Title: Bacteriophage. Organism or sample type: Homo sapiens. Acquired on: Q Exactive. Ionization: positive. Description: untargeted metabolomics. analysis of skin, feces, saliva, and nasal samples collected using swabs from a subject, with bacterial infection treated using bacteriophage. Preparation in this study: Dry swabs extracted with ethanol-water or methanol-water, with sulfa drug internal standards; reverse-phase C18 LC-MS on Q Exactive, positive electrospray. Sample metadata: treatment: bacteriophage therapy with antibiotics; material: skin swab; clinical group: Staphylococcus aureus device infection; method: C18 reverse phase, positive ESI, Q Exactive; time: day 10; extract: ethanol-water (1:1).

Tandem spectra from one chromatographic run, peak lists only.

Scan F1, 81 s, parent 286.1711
| mass/charge | Height % |
| ----- | ----- |
| 225.947 | 7 |
| 268.160 | 15 |
| 286.171 | 100 |

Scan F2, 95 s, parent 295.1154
| mass/charge | Height % |
| ----- | ----- |
| 129.061 | 5 |
| 150.078 | 13 |
| 197.012 | 10 |
| 295.116 | 100 |

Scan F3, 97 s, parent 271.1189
| mass/charge | Height % |
| ----- | ----- |
| 57.939 | 6 |
| 84.960 | 23 |
| 146.904 | 6 |
| 228.113 | 9 |
| 236.972 | 7 |
| 257.986 | 7 |
| 271.119 | 100 |

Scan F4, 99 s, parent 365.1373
| mass/charge | Height % |
| ----- | ----- |
| 80.099 | 4 |
| 84.029 | 5 |
| 86.980 | 5 |
| 244.290 | 5 |
| 261.899 | 5 |
| 325.992 | 5 |
| 328.090 | 5 |
| 347.169 | 29 |
| 365.136 | 100 |

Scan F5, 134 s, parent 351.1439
| mass/charge | Height % |
| ----- | ----- |
| 87.044 | 29 |
| 89.060 | 6 |
| 105.070 | 5 |
| 113.060 | 5 |
| 167.071 | 18 |
| 167.084 | 4 |
| 179.087 | 7 |
| 181.102 | 8 |
| 193.087 | 12 |
| 195.081 | 10 |
| 196.089 | 15 |
| 196.967 | 4 |
| 197.097 | 6 |
| 199.112 | 10 |
| 203.070 | 5 |
| 204.078 | 8 |
| 205.086 | 15 |
| 207.083 | 4 |
| 209.097 | 17 |
| 210.105 | 5 |
| 211.112 | 18 |
| 217.085 | 5 |
| 221.098 | 5 |
| 224.083 | 10 |
| 225.092 | 9 |
| 227.107 | 13 |
| 237.092 | 15 |
| 239.107 | 88 |
| 255.102 | 28 |
| 265.086 | 5 |
| 283.097 | 100 |
| 293.138 | 11 |
| 303.123 | 23 |
| 315.123 | 82 |
| 333.133 | 29 |
| 351.142 | 55 |

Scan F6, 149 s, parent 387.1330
| mass/charge | Height % |
| ----- | ----- |
| 171.033 | 1 |
| 195.033 | 1 |
| 213.044 | 26 |
| 231.055 | 100 |
| 249.065 | 42 |
| 254.071 | 4 |
| 387.133 | 32 |

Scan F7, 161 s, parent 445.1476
| mass/charge | Height % |
| ----- | ----- |
| 67.892 | 6 |
| 123.044 | 14 |
| 137.060 | 15 |
| 163.039 | 11 |
| 202.109 | 7 |
| 214.252 | 6 |
| 217.107 | 8 |
| 248.066 | 14 |
| 275.130 | 7 |
| 287.886 | 6 |
| 293.139 | 8 |
| 415.139 | 16 |
| 445.152 | 100 |

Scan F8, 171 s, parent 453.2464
| mass/charge | Height % |
| ----- | ----- |
| 153.055 | 4 |
| 185.081 | 14 |
| 186.085 | 12 |
| 199.038 | 3 |
| 269.088 | 3 |
| 325.664 | 3 |
| 345.173 | 4 |
| 453.240 | 100 |

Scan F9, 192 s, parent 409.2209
| mass/charge | Height % |
| ----- | ----- |
| 73.029 | 12 |
| 89.060 | 14 |
| 95.050 | 4 |
| 109.065 | 5 |
| 112.088 | 6 |
| 133.086 | 7 |
| 153.090 | 4 |
| 165.091 | 5 |
| 167.070 | 4 |
| 210.237 | 4 |
| 251.126 | 13 |
| 279.108 | 4 |
| 291.159 | 5 |
| 293.137 | 6 |
| 309.167 | 6 |
| 335.183 | 8 |
| 349.197 | 5 |
| 351.178 | 6 |
| 391.211 | 9 |
| 409.215 | 100 |

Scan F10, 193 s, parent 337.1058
| mass/charge | Height % |
| ----- | ----- |
| 68.963 | 2 |
| 69.034 | 3 |
| 81.071 | 3 |
| 93.070 | 3 |
| 99.045 | 3 |
| 99.081 | 3 |
| 107.085 | 3 |
| 125.060 | 2 |
| 125.096 | 2 |
| 131.085 | 2 |
| 149.097 | 4 |
| 163.111 | 3 |
| 165.091 | 3 |
| 166.202 | 2 |
| 237.110 | 7 |
| 272.954 | 2 |
| 283.835 | 3 |
| 295.367 | 2 |
| 319.190 | 8 |
| 337.106 | 100 |

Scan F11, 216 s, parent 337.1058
| mass/charge | Height % |
| ----- | ----- |
| 55.018 | 3 |
| 59.050 | 4 |
| 69.034 | 2 |
| 71.049 | 3 |
| 71.086 | 2 |
| 81.070 | 3 |
| 83.049 | 3 |
| 93.070 | 3 |
| 95.049 | 3 |
| 95.085 | 3 |
| 99.044 | 93 |
| 101.060 | 3 |
| 105.034 | 23 |
| 107.085 | 3 |
| 111.080 | 2 |
| 113.060 | 2 |
| 119.086 | 3 |
| 121.101 | 4 |
| 123.042 | 9 |
| 123.080 | 3 |
| 125.096 | 3 |
| 135.041 | 3 |
| 149.060 | 60 |
| 149.097 | 2 |
| 163.112 | 3 |
| 165.089 | 2 |
| 167.107 | 2 |
| 221.078 | 3 |
| 255.090 | 2 |
| 273.100 | 6 |
| 279.183 | 4 |
| 291.111 | 7 |
| 301.180 | 2 |
| 319.191 | 2 |
| 334.387 | 2 |
| 337.104 | 100 |

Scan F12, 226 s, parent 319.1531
| mass/charge | Height % |
| ----- | ----- |
| 55.055 | 4 |
| 58.967 | 4 |
| 69.034 | 5 |
| 69.070 | 5 |
| 71.050 | 6 |
| 81.070 | 7 |
| 93.070 | 6 |
| 95.086 | 6 |
| 105.034 | 6 |
| 105.070 | 7 |
| 107.049 | 5 |
| 107.086 | 6 |
| 109.065 | 5 |
| 119.086 | 5 |
| 123.080 | 4 |
| 135.081 | 5 |
| 157.103 | 4 |
| 161.060 | 4 |
| 161.097 | 5 |
| 163.113 | 5 |
| 259.167 | 6 |
| 273.184 | 4 |
| 284.779 | 4 |
| 301.180 | 12 |
| 301.214 | 6 |
| 319.153 | 100 |

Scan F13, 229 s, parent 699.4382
| mass/charge | Height % |
| ----- | ----- |
| 81.033 | 2 |
| 211.063 | 1 |
| 229.076 | 14 |
| 241.113 | 3 |
| 247.086 | 7 |
| 251.096 | 3 |
| 259.123 | 2 |
| 269.107 | 16 |
| 287.117 | 5 |
| 333.175 | 8 |
| 351.186 | 16 |
| 369.196 | 100 |
| 370.199 | 2 |
| 387.207 | 53 |
| 410.223 | 4 |

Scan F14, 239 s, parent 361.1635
| mass/charge | Height % |
| ----- | ----- |
| 59.001 | 2 |
| 69.034 | 3 |
| 71.050 | 4 |
| 81.070 | 6 |
| 95.049 | 3 |
| 95.086 | 7 |
| 97.101 | 2 |
| 99.044 | 3 |
| 107.085 | 7 |
| 109.101 | 4 |
| 121.101 | 4 |
| 125.096 | 4 |
| 127.112 | 6 |
| 131.086 | 5 |
| 133.101 | 6 |
| 135.081 | 3 |
| 135.117 | 5 |
| 145.101 | 6 |
| 149.060 | 5 |
| 149.097 | 4 |
| 151.101 | 3 |
| 151.112 | 3 |
| 155.108 | 3 |
| 158.155 | 3 |
| 159.117 | 4 |
| 189.128 | 4 |
| 343.229 | 4 |
| 361.163 | 100 |

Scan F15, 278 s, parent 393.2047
| mass/charge | Height % |
| ----- | ----- |
| 56.007 | 2 |
| 57.070 | 2 |
| 69.070 | 2 |
| 79.055 | 38 |
| 81.070 | 3 |
| 83.086 | 2 |
| 83.928 | 2 |
| 85.065 | 2 |
| 89.060 | 3 |
| 93.070 | 5 |
| 93.942 | 2 |
| 95.086 | 4 |
| 97.065 | 2 |
| 99.044 | 2 |
| 107.086 | 3 |
| 109.101 | 3 |
| 123.042 | 9 |
| 123.081 | 2 |
| 149.036 | 6 |
| 149.132 | 2 |
| 161.037 | 100 |
| 163.074 | 4 |
| 179.047 | 6 |
| 197.058 | 2 |
| 201.054 | 4 |
| 217.099 | 14 |
| 235.110 | 3 |
| 243.910 | 2 |
| 273.162 | 4 |
| 277.120 | 3 |
| 297.985 | 2 |
| 311.127 | 2 |
| 321.818 | 2 |
| 333.182 | 2 |
| 337.140 | 2 |

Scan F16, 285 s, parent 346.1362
| mass/charge | Height % |
| ----- | ----- |
| 56.965 | 17 |
| 136.922 | 7 |
| 154.932 | 25 |
| 172.943 | 94 |
| 174.958 | 1 |
| 190.954 | 100 |
| 192.958 | 1 |
| 195.959 | 4 |
| 208.964 | 6 |
| 213.970 | 4 |
| 226.217 | 18 |
| 227.220 | 17 |
| 243.165 | 3 |
| 261.174 | 3 |
| 305.109 | 2 |
| 323.121 | 16 |
| 323.158 | 2 |
| 341.131 | 64 |
| 346.136 | 2 |

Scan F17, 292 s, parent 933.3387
| mass/charge | Height % |
| ----- | ----- |
| 55.050 | 1 |
| 95.049 | 2 |
| 105.034 | 12 |
| 149.060 | 68 |
| 160.991 | 2 |
| 179.001 | 7 |
| 197.013 | 58 |
| 205.018 | 1 |
| 215.023 | 27 |
| 223.029 | 9 |
| 241.039 | 5 |
| 249.044 | 4 |
| 267.055 | 47 |
| 285.065 | 18 |
| 320.996 | 2 |
| 327.055 | 25 |
| 345.064 | 8 |
| 347.010 | 7 |
| 371.081 | 58 |
| 389.092 | 8 |
| 451.038 | 60 |
| 469.049 | 45 |
| 521.788 | 1 |
| 619.226 | 100 |
| 620.235 | 3 |
| 776.673 | 1 |

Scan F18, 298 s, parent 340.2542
| mass/charge | Height % |
| ----- | ----- |
| 69.070 | 4 |
| 95.086 | 6 |
| 97.101 | 4 |
| 105.034 | 7 |
| 149.060 | 12 |
| 296.237 | 4 |
| 340.254 | 100 |

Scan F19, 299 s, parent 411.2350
| mass/charge | Height % |
| ----- | ----- |
| 58.974 | 6 |
| 67.055 | 7 |
| 69.070 | 10 |
| 70.066 | 5 |
| 81.070 | 19 |
| 91.902 | 10 |
| 93.070 | 9 |
| 95.086 | 17 |
| 97.101 | 7 |
| 107.086 | 8 |
| 109.101 | 12 |
| 113.080 | 7 |
| 119.086 | 7 |
| 121.102 | 9 |
| 133.101 | 7 |
| 135.117 | 9 |
| 157.102 | 10 |
| 159.118 | 7 |
| 245.082 | 7 |
| 297.960 | 6 |
| 388.084 | 7 |
| 411.235 | 100 |

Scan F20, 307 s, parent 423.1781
| mass/charge | Height % |
| ----- | ----- |
| 69.070 | 7 |
| 71.086 | 5 |
| 81.070 | 13 |
| 85.102 | 10 |
| 89.060 | 11 |
| 95.086 | 10 |
| 107.086 | 9 |
| 109.101 | 12 |
| 121.102 | 6 |
| 133.086 | 9 |
| 133.101 | 6 |
| 149.060 | 8 |
| 180.990 | 8 |
| 293.259 | 5 |
| 320.293 | 7 |
| 389.203 | 5 |
| 423.182 | 100 |

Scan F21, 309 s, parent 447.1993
| mass/charge | Height % |
| ----- | ----- |
| 81.070 | 2 |
| 85.102 | 1 |
| 93.070 | 1 |
| 95.086 | 2 |
| 107.086 | 2 |
| 109.065 | 1 |
| 109.101 | 2 |
| 119.086 | 1 |
| 123.117 | 1 |
| 133.101 | 1 |
| 135.117 | 1 |
| 139.112 | 1 |
| 147.117 | 2 |
| 149.060 | 2 |
| 286.958 | 1 |
| 365.149 | 4 |
| 383.158 | 3 |
| 386.250 | 1 |
| 401.168 | 40 |
| 411.327 | 2 |
| 419.178 | 100 |
| 421.179 | 1 |
| 424.183 | 2 |
| 437.189 | 19 |
| 442.195 | 5 |

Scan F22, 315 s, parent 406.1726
| mass/charge | Height % |
| ----- | ----- |
| 68.879 | 2 |
| 89.060 | 3 |
| 90.039 | 3 |
| 105.034 | 3 |
| 105.070 | 3 |
| 123.079 | 3 |
| 243.269 | 3 |
| 249.149 | 3 |
| 277.005 | 5 |
| 287.105 | 3 |
| 290.169 | 3 |
| 341.121 | 3 |
| 365.138 | 29 |
| 378.114 | 3 |
| 383.156 | 9 |
| 401.167 | 100 |

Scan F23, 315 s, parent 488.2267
| mass/charge | Height % |
| ----- | ----- |
| 57.071 | 2 |
| 59.050 | 3 |
| 81.070 | 2 |
| 81.092 | 2 |
| 89.060 | 2 |
| 93.070 | 4 |
| 107.086 | 2 |
| 126.925 | 1 |
| 175.085 | 1 |
| 301.797 | 1 |
| 315.140 | 1 |
| 365.148 | 6 |
| 383.157 | 7 |
| 401.168 | 68 |
| 418.812 | 2 |
| 419.178 | 100 |
| 424.183 | 6 |
| 437.188 | 11 |
| 442.193 | 9 |
| 446.440 | 1 |

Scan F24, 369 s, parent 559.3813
| mass/charge | Height % |
| ----- | ----- |
| 57.071 | 6 |
| 59.050 | 13 |
| 79.915 | 5 |
| 89.060 | 10 |
| 105.034 | 5 |
| 260.134 | 6 |
| 317.325 | 5 |
| 376.213 | 6 |
| 410.275 | 7 |
| 559.389 | 100 |

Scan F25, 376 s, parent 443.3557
| mass/charge | Height % |
| ----- | ----- |
| 55.055 | 22 |
| 57.071 | 41 |
| 67.055 | 23 |
| 69.070 | 56 |
| 71.086 | 35 |
| 81.070 | 79 |
| 83.086 | 41 |
| 85.102 | 25 |
| 93.070 | 23 |
| 95.086 | 100 |
| 97.102 | 24 |
| 105.071 | 30 |
| 107.086 | 56 |
| 109.101 | 70 |
| 111.117 | 25 |
| 119.086 | 24 |
| 121.101 | 55 |
| 123.117 | 50 |
| 133.101 | 53 |
| 135.117 | 55 |
| 137.133 | 30 |
| 145.102 | 42 |
| 147.117 | 43 |
| 149.133 | 23 |
| 159.118 | 24 |
| 161.134 | 27 |
| 163.149 | 22 |
| 173.097 | 22 |
| 177.164 | 20 |
| 183.118 | 34 |
| 187.149 | 20 |
| 191.107 | 23 |
| 267.177 | 22 |
| 285.186 | 30 |
| 407.329 | 50 |
| 425.344 | 75 |

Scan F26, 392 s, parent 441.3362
| mass/charge | Height % |
| ----- | ----- |
| 57.071 | 5 |
| 67.055 | 5 |
| 69.070 | 9 |
| 81.070 | 12 |
| 93.070 | 5 |
| 95.086 | 25 |
| 97.101 | 6 |
| 107.086 | 13 |
| 109.102 | 19 |
| 119.086 | 7 |
| 121.102 | 17 |
| 123.117 | 10 |
| 133.101 | 9 |
| 135.117 | 15 |
| 137.133 | 8 |
| 147.118 | 10 |
| 149.133 | 11 |
| 159.117 | 4 |
| 161.133 | 6 |
| 163.148 | 6 |
| 171.118 | 4 |
| 175.113 | 5 |
| 175.149 | 6 |
| 189.164 | 6 |
| 191.180 | 14 |
| 201.164 | 6 |
| 203.180 | 5 |
| 215.180 | 5 |
| 217.196 | 5 |
| 285.186 | 13 |
| 340.278 | 7 |
| 341.284 | 7 |
| 353.286 | 5 |
| 381.316 | 7 |
| 405.315 | 4 |
| 423.326 | 100 |

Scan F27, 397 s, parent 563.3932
| mass/charge | Height % |
| ----- | ----- |
| 83.011 | 6 |
| 85.101 | 2 |
| 87.002 | 2 |
| 89.060 | 2 |
| 100.919 | 2 |
| 124.050 | 30 |
| 124.930 | 2 |
| 148.086 | 5 |
| 149.060 | 2 |
| 149.094 | 7 |
| 151.073 | 3 |
| 163.073 | 3 |
| 165.089 | 49 |
| 206.129 | 3 |
| 207.100 | 33 |
| 207.136 | 100 |
| 208.108 | 22 |
| 221.115 | 84 |
| 249.147 | 27 |
| 251.126 | 42 |
| 265.141 | 3 |
| 266.150 | 3 |
| 267.157 | 32 |
| 297.805 | 2 |
| 319.225 | 5 |
| 337.236 | 20 |
| 367.354 | 2 |
| 438.712 | 3 |
| 563.392 | 12 |

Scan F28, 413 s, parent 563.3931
| mass/charge | Height % |
| ----- | ----- |
| 124.050 | 3 |
| 165.089 | 5 |
| 207.101 | 20 |
| 207.136 | 100 |
| 248.163 | 1 |
| 249.147 | 10 |
| 251.126 | 31 |
| 265.144 | 2 |
| 266.150 | 4 |
| 267.157 | 14 |
| 335.221 | 5 |
| 395.243 | 2 |
| 504.475 | 1 |
| 543.309 | 1 |

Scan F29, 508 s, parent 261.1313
| mass/charge | Height % |
| ----- | ----- |
| 67.917 | 7 |
| 91.907 | 11 |
| 199.032 | 7 |
| 261.132 | 100 |

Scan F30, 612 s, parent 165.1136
| mass/charge | Height % |
| ----- | ----- |
| 59.061 | 3 |
| 66.034 | 4 |
| 82.066 | 1 |
| 83.061 | 68 |
| 107.061 | 10 |
| 109.076 | 1 |
| 115.964 | 1 |
| 123.092 | 5 |
| 124.087 | 24 |
| 124.111 | 1 |
| 125.070 | 2 |
| 125.082 | 2 |
| 137.106 | 1 |
| 147.090 | 2 |
| 148.087 | 62 |
| 149.081 | 1 |
| 165.111 | 100 |

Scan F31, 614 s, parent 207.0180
| mass/charge | Height % |
| ----- | ----- |
| 84.946 | 1 |
| 102.956 | 1 |
| 115.964 | 100 |
| 116.972 | 5 |
| 133.975 | 40 |
| 138.980 | 2 |
| 142.975 | 2 |
| 156.991 | 6 |
| 165.114 | 1 |
| 165.991 | 7 |
| 184.002 | 14 |
| 207.018 | 1 |
